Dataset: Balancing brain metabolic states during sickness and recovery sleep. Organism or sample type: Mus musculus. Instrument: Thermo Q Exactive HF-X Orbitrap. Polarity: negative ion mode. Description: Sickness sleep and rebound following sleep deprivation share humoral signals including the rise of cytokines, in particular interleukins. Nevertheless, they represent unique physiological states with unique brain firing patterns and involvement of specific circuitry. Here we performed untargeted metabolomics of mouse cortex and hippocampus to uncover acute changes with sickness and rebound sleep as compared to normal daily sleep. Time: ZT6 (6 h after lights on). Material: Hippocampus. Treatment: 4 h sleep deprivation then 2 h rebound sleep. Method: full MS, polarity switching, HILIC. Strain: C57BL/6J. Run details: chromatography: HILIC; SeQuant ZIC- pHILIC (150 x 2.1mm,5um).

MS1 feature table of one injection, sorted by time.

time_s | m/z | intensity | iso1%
173 | 124.0512 | 2.1e6 | -
173 | 163.0621 | 2.0e6 | -
173 | 136.0512 | 1.8e6 | -
173 | 148.0512 | 1.7e6 | 8
173 | 157.0515 | 1.4e6 | -
173 | 81.0456 | 1.4e6 | -
173 | 150.0668 | 1.4e6 | -
173 | 111.0560 | 1.4e6 | -
173 | 110.0356 | 1.4e6 | -
173 | 172.0624 | 1.2e6 | -
173 | 138.0668 | 1.2e6 | -
173 | 68.0140 | 1.2e6 | -
173 | 114.9359 | 1.1e6 | -
173 | 97.0404 | 9.6e5 | -
173 | 135.0672 | 9.2e5 | -
173 | 95.0248 | 9.2e5 | -
173 | 99.0197 | 8.9e5 | -
173 | 82.0296 | 8.7e5 | -
173 | 173.0826 | 8.6e5 | -
173 | 134.0720 | 8.3e5 | -
173 | 161.0827 | 7.7e5 | -
173 | 86.0245 | 7.1e5 | -
173 | 177.0777 | 6.9e5 | -
173 | 69.0092 | 6.6e5 | -
173 | 108.0564 | 6.6e5 | -
173 | 116.0250 | 6.3e5 | -
173 | 65.9983 | 6.1e5 | -
173 | 104.0251 | 6.0e5 | -
173 | 189.0777 | 5.5e5 | -
173 | 98.0244 | 5.2e5 | -
173 | 93.0091 | 4.9e5 | -
173 | 100.0401 | 4.5e5 | -
173 | 165.0777 | 4.2e5 | -
173 | 204.0885 | 4.1e5 | -
173 | 114.0193 | 3.9e5 | -
173 | 190.0729 | 3.9e5 | -
173 | 146.0355 | 3.7e5 | -
173 | 138.0304 | 3.7e5 | -
173 | 117.0203 | 3.7e5 | -
173 | 151.0621 | 3.6e5 | -
173 | 140.0461 | 3.6e5 | -
173 | 152.0461 | 3.5e5 | -
173 | 67.0299 | 3.5e5 | -
173 | 164.0824 | 3.4e5 | -
173 | 160.0512 | 3.3e5 | -
173 | 94.0408 | 3.1e5 | -
174 | 121.0403 | 4.8e6 | -
174 | 91.0299 | 4.0e6 | 5
174 | 145.0515 | 3.5e6 | 10
174 | 132.0563 | 2.9e6 | -
174 | 120.0563 | 2.8e6 | 6
174 | 121.0515 | 2.5e6 | -
174 | 131.0359 | 2.3e6 | -
174 | 248.0794 | 2.2e6 | -
174 | 208.0644 | 2.0e6 | -
174 | 147.0672 | 1.8e6 | 6
174 | 130.0406 | 1.8e6 | 9
174 | 105.0455 | 1.7e6 | -
174 | 186.0780 | 1.6e6 | -
174 | 134.0356 | 1.6e6 | -
174 | 171.0673 | 1.4e6 | -
174 | 118.0407 | 1.4e6 | -
174 | 87.0085 | 1.2e6 | -
174 | 159.0670 | 1.2e6 | -
174 | 126.0305 | 9.7e5 | -
174 | 116.9282 | 9.6e5 | -
174 | 175.0620 | 8.5e5 | -
174 | 96.0564 | 8.0e5 | -
174 | 213.0889 | 8.0e5 | -
174 | 108.0200 | 7.7e5 | -
174 | 149.0464 | 7.4e5 | -
174 | 198.0779 | 7.3e5 | -
174 | 162.0780 | 7.2e5 | -
174 | 144.0563 | 7.2e5 | -
174 | 146.0719 | 6.8e5 | -
174 | 162.0668 | 6.8e5 | -
174 | 148.0624 | 6.6e5 | -
174 | 136.9910 | 6.0e5 | -
174 | 225.0886 | 5.9e5 | -
174 | 200.0937 | 5.8e5 | -
174 | 90.0095 | 5.8e5 | -
174 | 239.1395 | 5.6e5 | -
174 | 174.0780 | 4.9e5 | -
174 | 241.9957 | 4.8e5 | -
174 | 161.0462 | 4.7e5 | -
174 | 202.0730 | 4.6e5 | -
174 | 297.1522 | 4.5e5 | -
174 | 94.0044 | 4.5e5 | -
174 | 184.0623 | 4.4e5 | -
174 | 158.0818 | 4.2e5 | -
174 | 123.0672 | 4.1e5 | -
174 | 106.0432 | 4.0e5 | -
174 | 201.0888 | 3.9e5 | -
174 | 106.0324 | 3.9e5 | -
174 | 135.0308 | 3.9e5 | -
174 | 177.0222 | 3.8e5 | -
174 | 185.0824 | 3.7e5 | -
174 | 119.0611 | 3.5e5 | -
174 | 187.0618 | 3.4e5 | -
174 | 210.0780 | 3.4e5 | -
174 | 199.0732 | 3.4e5 | -
174 | 173.0461 | 3.3e5 | -
174 | 239.1045 | 3.1e5 | -
176 | 103.0396 | 2.6e6 | -
176 | 582.3405 | 1.7e6 | 27
176 | 452.2774 | 1.4e6 | 24
176 | 261.1337 | 1.2e6 | -
176 | 584.3563 | 1.1e6 | 27
176 | 154.0869 | 1.1e6 | -
176 | 122.0325 | 8.5e5 | -
176 | 325.1834 | 8.3e5 | 18
176 | 437.2663 | 7.7e5 | 17
176 | 308.1625 | 7.7e5 | -
176 | 206.0817 | 5.0e5 | -
176 | 253.2167 | 4.9e5 | -
176 | 188.0924 | 4.8e5 | -
176 | 80.9650 | 3.6e5 | -
176 | 461.2666 | 3.2e5 | -
177 | 212.0018 | 4.3e6 | -
177 | 143.0345 | 4.3e6 | -
177 | 110.9754 | 3.9e6 | -
177 | 435.2507 | 3.2e6 | 23
177 | 110.9576 | 2.5e6 | -
177 | 129.0553 | 2.0e6 | -
177 | 469.0996 | 1.8e6 | -
177 | 494.3242 | 1.7e6 | -
177 | 99.0085 | 1.5e6 | -
177 | 103.0034 | 1.4e6 | -
177 | 227.2011 | 1.1e6 | -
177 | 133.0866 | 1.1e6 | -
177 | 359.0294 | 1.0e6 | -
177 | 170.0818 | 1.0e6 | -
177 | 174.0226 | 1.0e6 | -
177 | 188.0560 | 1.0e6 | -
177 | 226.1080 | 9.9e5 | -
177 | 464.2771 | 9.3e5 | -
177 | 156.0662 | 8.2e5 | -
177 | 156.0298 | 7.3e5 | -
177 | 329.0189 | 7.0e5 | -
177 | 131.0346 | 6.8e5 | -
177 | 78.9588 | 6.6e5 | -
177 | 215.0918 | 6.0e5 | -
177 | 158.0462 | 5.9e5 | -
177 | 159.1022 | 5.6e5 | -
177 | 99.0449 | 5.4e5 | -
177 | 88.0483 | 5.1e5 | -
177 | 273.0908 | 4.9e5 | -
177 | 233.1025 | 4.7e5 | -
177 | 185.0450 | 4.6e5 | -
177 | 112.0401 | 4.4e5 | -
177 | 468.1031 | 4.3e5 | -
177 | 201.0767 | 4.2e5 | -
177 | 152.0712 | 3.8e5 | -
177 | 145.0138 | 3.6e5 | -
177 | 221.0297 | 3.3e5 | -
177 | 231.1345 | 3.3e5 | -
177 | 127.0397 | 3.2e5 | -
177 | 251.1037 | 3.1e5 | -
177 | 223.0741 | 3.1e5 | -
178 | 73.0293 | 4.8e6 | -
178 | 123.0560 | 4.2e6 | 5
178 | 115.0397 | 3.3e6 | -
178 | 111.0084 | 2.8e6 | -
178 | 134.0468 | 2.6e6 | -
178 | 143.0709 | 2.0e6 | -
178 | 132.0121 | 2.0e6 | -
178 | 180.0331 | 1.8e6 | -
178 | 275.0879 | 1.5e6 | -
178 | 111.0196 | 1.5e6 | -
178 | 187.1083 | 1.5e6 | -
178 | 137.0352 | 1.3e6 | -
178 | 131.0710 | 1.0e6 | -
178 | 160.0612 | 9.2e5 | -
178 | 204.0661 | 8.3e5 | -
178 | 120.9962 | 8.3e5 | -
178 | 102.0557 | 7.9e5 | -
178 | 241.0826 | 6.1e5 | -
178 | 220.0643 | 5.9e5 | -
178 | 83.0136 | 5.7e5 | -
178 | 258.1452 | 5.7e5 | -
178 | 568.2671 | 5.2e5 | -
178 | 103.9986 | 4.3e5 | -
178 | 311.6534 | 3.9e5 | -
178 | 172.0975 | 3.6e5 | -
178 | 145.0866 | 3.6e5 | -
178 | 215.1038 | 3.3e5 | -
178 | 229.1439 | 3.2e5 | -
179 | 130.0505 | 2.3e6 | -
179 | 151.0508 | 1.4e6 | -
179 | 152.5342 | 1.2e6 | -
179 | 88.0402 | 5.6e5 | -
179 | 306.0758 | 4.1e5 | -
179 | 771.4246 | 3.9e5 | -
179 | 187.0795 | 3.5e5 | -
180 | 121.0516 | 1.4e6 | -
180 | 189.0334 | 7.3e5 | -
180 | 147.0672 | 7.3e5 | -
180 | 145.0515 | 6.7e5 | -
180 | 171.0663 | 5.5e5 | -
180 | 186.0781 | 3.8e5 | -
180 | 105.0455 | 3.3e5 | -
181 | 151.0396 | 3.7e6 | -
181 | 143.1073 | 3.0e6 | -
181 | 378.2405 | 1.7e6 | 19
182 | 432.1799 | 4.5e5 | -
182 | 96.9771 | 4.4e5 | -
182 | 89.0087 | 3.4e5 | -
185 | 115.0761 | 4.7e6 | -
185 | 73.0293 | 2.5e6 | -
185 | 187.0414 | 1.4e6 | -
186 | 128.0349 | 3.2e6 | -
187 | 170.9964 | 4.6e5 | -
188 | 91.0282 | 2.7e6 | -
188 | 146.0818 | 4.3e5 | -
188 | 917.4779 | 3.6e5 | 85
189 | 101.0605 | 4.5e6 | -
189 | 87.0450 | 3.4e6 | -
189 | 89.0393 | 7.2e5 | -
189 | 117.0190 | 5.7e5 | -
194 | 309.1118 | 3.1e5 | -
196 | 93.0342 | 4.2e6 | -
196 | 121.0291 | 3.7e6 | -
196 | 73.0292 | 2.4e6 | -
197 | 91.0217 | 4.6e6 | -
197 | 87.0450 | 3.5e6 | -
197 | 151.0395 | 3.3e6 | -
197 | 353.1444 | 5.8e5 | -
198 | 115.0760 | 4.7e6 | -
199 | 186.0450 | 1.6e6 | 16
200 | 89.0170 | 3.7e6 | -
200 | 128.0349 | 3.7e6 | -
200 | 111.0196 | 2.9e6 | -
201 | 143.1072 | 2.9e6 | -
201 | 109.0403 | 1.5e6 | -
201 | 85.0293 | 1.3e6 | -
201 | 132.0562 | 8.0e5 | -
201 | 148.0511 | 5.7e5 | -
201 | 121.0515 | 5.4e5 | -
201 | 145.0515 | 4.6e5 | -
201 | 147.0672 | 3.6e5 | -
203 | 115.0760 | 4.5e6 | -
205 | 82.0408 | 4.9e5 | -
206 | 83.0248 | 1.3e6 | -
206 | 198.9538 | 3.1e5 | -
207 | 106.0407 | 4.3e6 | -
207 | 101.0604 | 4.1e6 | -
207 | 121.0291 | 3.7e6 | -
207 | 236.0041 | 5.9e5 | -
207 | 273.0755 | 5.1e5 | -
208 | 246.9044 | 3.3e5 | -
208 | 156.9629 | 3.0e5 | -
210 | 87.0086 | 4.4e6 | -
210 | 89.0287 | 3.0e6 | -
213 | 71.0136 | 1.5e6 | -
214 | 92.0317 | 7.1e5 | -
214 | 88.5968 | 3.7e5 | -
215 | 93.0010 | 7.9e5 | -
215 | 192.9975 | 4.8e5 | -
216 | 87.0086 | 4.7e6 | -
216 | 289.0364 | 8.9e5 | -
217 | 263.0401 | 5.2e5 | -
217 | 238.9214 | 3.9e5 | -
218 | 71.0136 | 1.8e6 | -
218 | 179.0556 | 1.5e6 | -
218 | 288.9852 | 4.9e5 | -
219 | 88.7800 | 1.8e6 | -
219 | 270.9747 | 5.5e5 | -
219 | 253.2167 | 5.0e5 | -
220 | 134.0467 | 2.8e6 | -
220 | 89.2692 | 1.8e6 | -
220 | 71.0136 | 1.6e6 | -
220 | 115.0204 | 6.3e5 | -
222 | 178.0174 | 1.6e6 | -
222 | 160.0610 | 9.0e5 | -
222 | 377.0396 | 5.6e5 | -
222 | 223.1181 | 4.9e5 | -
223 | 129.0189 | 3.7e6 | -
225 | 103.0397 | 1.9e6 | -
225 | 85.0293 | 1.3e6 | -
226 | 73.0292 | 2.5e6 | -
228 | 93.0342 | 4.4e6 | -
228 | 83.0248 | 1.4e6 | -
228 | 130.0505 | 3.6e5 | -
228 | 82.0408 | 3.5e5 | -
229 | 103.0397 | 3.7e6 | -
229 | 89.0318 | 7.5e5 | -
231 | 89.0260 | 3.0e6 | -
232 | 151.0396 | 3.4e6 | -
232 | 181.0501 | 2.6e6 | -
232 | 73.0293 | 2.5e6 | -
232 | 117.0553 | 3.2e5 | -
233 | 103.0397 | 3.5e6 | -
233 | 174.0402 | 2.2e6 | -
233 | 221.0117 | 4.5e5 | -
233 | 145.0516 | 4.3e5 | -
233 | 121.0515 | 3.8e5 | -
233 | 163.0621 | 3.6e5 | -
233 | 147.0671 | 3.3e5 | -
233 | 105.0455 | 3.1e5 | -
234 | 169.0170 | 6.4e5 | -
235 | 191.0192 | 4.6e6 | -
235 | 101.0604 | 4.2e6 | -
235 | 128.0349 | 4.0e6 | -
235 | 239.0432 | 1.2e6 | 7
235 | 364.1061 | 3.6e5 | -
236 | 91.0217 | 4.7e6 | -
236 | 107.0359 | 9.0e5 | -
236 | 76.9698 | 5.8e5 | -
238 | 119.0346 | 6.5e5 | -
240 | 151.0396 | 3.5e6 | -
240 | 169.0171 | 1.8e6 | 5
240 | 134.0435 | 8.3e5 | -
240 | 417.1157 | 4.7e5 | -
241 | 129.0917 | 2.8e6 | -
241 | 85.0292 | 1.5e6 | -
241 | 134.0594 | 1.2e6 | 7
241 | 84.0088 | 1.2e6 | -
242 | 93.0343 | 4.4e6 | -
242 | 121.0291 | 4.3e6 | -
242 | 157.1229 | 4.2e6 | -
242 | 477.1762 | 1.2e6 | 20
242 | 637.1589 | 4.5e5 | -
243 | 138.0191 | 3.3e6 | -
243 | 541.1707 | 2.7e6 | 20
243 | 135.0438 | 2.7e6 | 7
243 | 134.0442 | 1.3e6 | -
243 | 134.0587 | 1.3e6 | 6
243 | 134.0507 | 5.3e5 | -
243 | 134.0411 | 3.9e5 | -
243 | 134.0518 | 3.5e5 | -
244 | 288.0706 | 5.4e5 | -
244 | 312.0941 | 4.0e5 | -
245 | 143.1073 | 3.4e6 | -
246 | 540.1745 | 6.2e5 | -
249 | 134.0438 | 1.2e6 | -
249 | 134.0349 | 1.0e6 | -
249 | 131.0346 | 4.5e5 | -
250 | 152.0018 | 7.6e5 | -
251 | 157.1229 | 4.1e6 | -
251 | 174.0402 | 2.4e6 | -
251 | 96.9693 | 1.8e6 | -
251 | 84.0089 | 1.2e6 | -
251 | 466.1010 | 8.9e5 | 16
251 | 448.0395 | 6.9e5 | -
251 | 134.0601 | 6.6e5 | -
252 | 111.0560 | 3.3e5 | -
253 | 107.0360 | 2.3e6 | -
253 | 109.0404 | 1.5e6 | -
253 | 132.0564 | 1.0e6 | -
253 | 83.0248 | 9.5e5 | -
253 | 163.0621 | 9.4e5 | -
253 | 121.0516 | 8.5e5 | -
253 | 145.0515 | 7.2e5 | -
253 | 148.0512 | 6.9e5 | -
253 | 134.0364 | 5.6e5 | -
253 | 92.0251 | 5.5e5 | -
253 | 136.0511 | 5.4e5 | -
253 | 91.0298 | 5.3e5 | -
253 | 82.0408 | 5.2e5 | -
253 | 120.0563 | 4.8e5 | -
253 | 133.0517 | 4.8e5 | -
253 | 177.0777 | 4.2e5 | -
253 | 150.0668 | 4.1e5 | -
253 | 147.0670 | 4.1e5 | -
253 | 118.0407 | 3.6e5 | -
253 | 159.0673 | 3.6e5 | -
253 | 175.0620 | 3.6e5 | -
253 | 122.0356 | 3.5e5 | -
253 | 171.0674 | 3.4e5 | -
253 | 157.0516 | 3.4e5 | -
253 | 172.9574 | 3.3e5 | -
255 | 96.9771 | 4.7e5 | -
256 | 116.0350 | 6.2e5 | -
260 | 73.0293 | 2.5e6 | -
260 | 166.9932 | 9.9e5 | -
260 | 372.9698 | 3.2e5 | -
260 | 147.0294 | 3.0e5 | -
261 | 138.0192 | 3.5e6 | -
261 | 285.0738 | 1.1e6 | 12
261 | 135.9446 | 1.0e6 | -
262 | 91.0398 | 4.6e6 | -
262 | 112.0513 | 4.2e6 | 4
262 | 315.0844 | 9.3e5 | 13
262 | 102.0557 | 6.9e5 | -
262 | 294.9926 | 5.3e5 | -
263 | 101.0605 | 4.3e6 | -
265 | 96.9693 | 1.7e6 | -
267 | 87.0449 | 4.2e6 | -
267 | 76.9698 | 6.1e5 | -
267 | 147.0294 | 3.5e5 | -
270 | 135.0779 | 4.6e5 | -
270 | 105.0455 | 3.4e5 | -
271 | 239.0394 | 1.2e6 | 6
271 | 335.0784 | 7.0e5 | -
271 | 155.0094 | 6.1e5 | -
271 | 135.0627 | 5.9e5 | -
272 | 73.0293 | 2.3e6 | -
272 | 135.0515 | 3.8e5 | -
272 | 147.0295 | 3.8e5 | -
272 | 238.0430 | 3.6e5 | -
